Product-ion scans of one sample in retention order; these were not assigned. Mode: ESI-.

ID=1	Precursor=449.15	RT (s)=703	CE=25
Product m/z	intensity
405.12	100.0

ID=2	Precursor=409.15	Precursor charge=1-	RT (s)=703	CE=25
Product m/z	intensity
367.08	100.0
393.07	70.6

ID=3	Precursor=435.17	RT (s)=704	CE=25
Product m/z	intensity
391.10	100.0

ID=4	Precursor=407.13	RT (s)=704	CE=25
Product m/z	intensity
363.09	100.0

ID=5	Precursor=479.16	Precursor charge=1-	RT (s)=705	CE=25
Product m/z	intensity
435.12	100.0

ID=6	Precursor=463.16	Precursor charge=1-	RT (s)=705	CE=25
Product m/z	intensity
419.05	100.0

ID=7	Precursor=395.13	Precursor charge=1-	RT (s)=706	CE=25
Product m/z	intensity
351.12	100.0

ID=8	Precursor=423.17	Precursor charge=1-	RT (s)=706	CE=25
Product m/z	intensity
381.06	100.0

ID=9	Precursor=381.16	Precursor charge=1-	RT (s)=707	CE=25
Product m/z	intensity
337.12	100.0

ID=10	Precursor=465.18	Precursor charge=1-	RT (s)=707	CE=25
Product m/z	intensity
421.14	100.0
447.12	67.6

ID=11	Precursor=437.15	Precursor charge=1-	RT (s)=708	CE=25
Product m/z	intensity
393.10	100.0
419.08	58.0

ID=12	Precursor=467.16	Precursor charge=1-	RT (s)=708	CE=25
Product m/z	intensity
423.08	100.0

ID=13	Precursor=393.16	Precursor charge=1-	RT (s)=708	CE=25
Product m/z	intensity
349.03	100.0

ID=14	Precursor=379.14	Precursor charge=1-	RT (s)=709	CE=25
Product m/z	intensity
335.07	100.0

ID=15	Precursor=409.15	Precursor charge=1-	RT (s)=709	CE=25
Product m/z	intensity
365.03	100.0

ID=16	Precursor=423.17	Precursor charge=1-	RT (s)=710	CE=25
Product m/z	intensity
379.12	100.0

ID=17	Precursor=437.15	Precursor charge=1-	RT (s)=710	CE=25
Product m/z	intensity
395.04	100.0

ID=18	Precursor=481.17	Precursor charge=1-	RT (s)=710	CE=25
Product m/z	intensity
437.14	100.0

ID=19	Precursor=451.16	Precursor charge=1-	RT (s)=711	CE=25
Product m/z	intensity
407.12	100.0

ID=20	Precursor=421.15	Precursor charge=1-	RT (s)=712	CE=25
Product m/z	intensity
377.10	100.0

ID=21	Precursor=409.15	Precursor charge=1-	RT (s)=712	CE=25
Product m/z	intensity
367.13	100.0

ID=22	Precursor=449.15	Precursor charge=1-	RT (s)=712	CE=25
Product m/z	intensity
405.19	100.0

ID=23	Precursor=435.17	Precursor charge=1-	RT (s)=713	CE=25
Product m/z	intensity
391.05	100.0

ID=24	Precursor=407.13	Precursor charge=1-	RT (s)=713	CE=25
Product m/z	intensity
363.13	100.0

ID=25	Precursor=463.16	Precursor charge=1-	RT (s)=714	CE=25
Product m/z	intensity
419.10	100.0

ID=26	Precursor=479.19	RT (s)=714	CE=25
Product m/z	intensity
435.11	100.0

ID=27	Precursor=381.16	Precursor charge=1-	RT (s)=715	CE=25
Product m/z	intensity
337.14	100.0

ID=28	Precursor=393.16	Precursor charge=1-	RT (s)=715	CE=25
Product m/z	intensity
351.05	100.0

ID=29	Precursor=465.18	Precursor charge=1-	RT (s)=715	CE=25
Product m/z	intensity
421.13	100.0

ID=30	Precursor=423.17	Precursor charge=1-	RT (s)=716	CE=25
Product m/z	intensity
381.06	100.0

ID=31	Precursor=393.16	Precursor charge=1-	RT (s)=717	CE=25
Product m/z	intensity
349.13	100.0

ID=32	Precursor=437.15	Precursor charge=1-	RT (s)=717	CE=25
Product m/z	intensity
393.11	100.0

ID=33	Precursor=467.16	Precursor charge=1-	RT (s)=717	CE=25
Product m/z	intensity
423.10	100.0
449.05	82.7

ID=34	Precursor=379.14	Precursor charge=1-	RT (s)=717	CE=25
Product m/z	intensity
335.07	100.0

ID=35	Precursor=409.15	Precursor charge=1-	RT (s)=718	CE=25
Product m/z	intensity
365.05	100.0

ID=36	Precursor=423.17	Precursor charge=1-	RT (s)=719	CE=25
Product m/z	intensity
379.11	100.0

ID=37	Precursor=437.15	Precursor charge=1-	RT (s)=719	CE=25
Product m/z	intensity
395.15	93.4
421.07	100.0

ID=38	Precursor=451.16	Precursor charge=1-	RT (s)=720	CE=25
Product m/z	intensity
407.08	100.0

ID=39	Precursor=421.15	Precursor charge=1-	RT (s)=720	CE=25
Product m/z	intensity
377.14	100.0

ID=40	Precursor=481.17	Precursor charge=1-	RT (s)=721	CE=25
Product m/z	intensity
437.13	100.0

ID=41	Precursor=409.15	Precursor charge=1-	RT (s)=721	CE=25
Product m/z	intensity
367.09	100.0

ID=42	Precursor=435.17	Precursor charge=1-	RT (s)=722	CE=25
Product m/z	intensity
391.10	100.0

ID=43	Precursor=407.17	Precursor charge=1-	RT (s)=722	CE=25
Product m/z	intensity
363.06	100.0

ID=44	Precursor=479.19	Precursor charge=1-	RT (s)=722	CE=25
Product m/z	intensity
435.11	100.0

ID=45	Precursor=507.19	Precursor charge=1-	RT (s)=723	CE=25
Product m/z	intensity
463.13	100.0

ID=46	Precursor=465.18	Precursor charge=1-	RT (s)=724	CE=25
Product m/z	intensity
421.11	100.0

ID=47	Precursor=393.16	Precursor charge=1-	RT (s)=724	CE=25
Product m/z	intensity
351.06	100.0

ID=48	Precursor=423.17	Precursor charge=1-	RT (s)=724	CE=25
Product m/z	intensity
381.08	100.0

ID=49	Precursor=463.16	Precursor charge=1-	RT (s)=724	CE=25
Product m/z	intensity
419.14	100.0

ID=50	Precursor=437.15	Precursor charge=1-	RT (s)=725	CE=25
Product m/z	intensity
393.16	100.0

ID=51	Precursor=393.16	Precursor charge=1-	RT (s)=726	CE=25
Product m/z	intensity
349.08	100.0

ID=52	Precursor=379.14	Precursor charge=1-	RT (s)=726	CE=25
Product m/z	intensity
335.14	100.0

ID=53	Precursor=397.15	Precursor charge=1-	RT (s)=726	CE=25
Product m/z	intensity
353.10	100.0

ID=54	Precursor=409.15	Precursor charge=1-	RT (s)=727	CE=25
Product m/z	intensity
365.04	100.0

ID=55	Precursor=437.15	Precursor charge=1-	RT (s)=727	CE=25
Product m/z	intensity
395.09	100.0

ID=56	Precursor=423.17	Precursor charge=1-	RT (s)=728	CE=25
Product m/z	intensity
379.11	100.0

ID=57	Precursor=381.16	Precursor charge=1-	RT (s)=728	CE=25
Product m/z	intensity
337.11	100.0

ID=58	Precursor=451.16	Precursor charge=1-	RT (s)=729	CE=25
Product m/z	intensity
407.08	100.0

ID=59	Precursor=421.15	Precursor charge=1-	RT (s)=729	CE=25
Product m/z	intensity
377.09	100.0

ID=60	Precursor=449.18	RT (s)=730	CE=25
Product m/z	intensity
405.05	100.0

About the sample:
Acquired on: LTQ FT Ultra
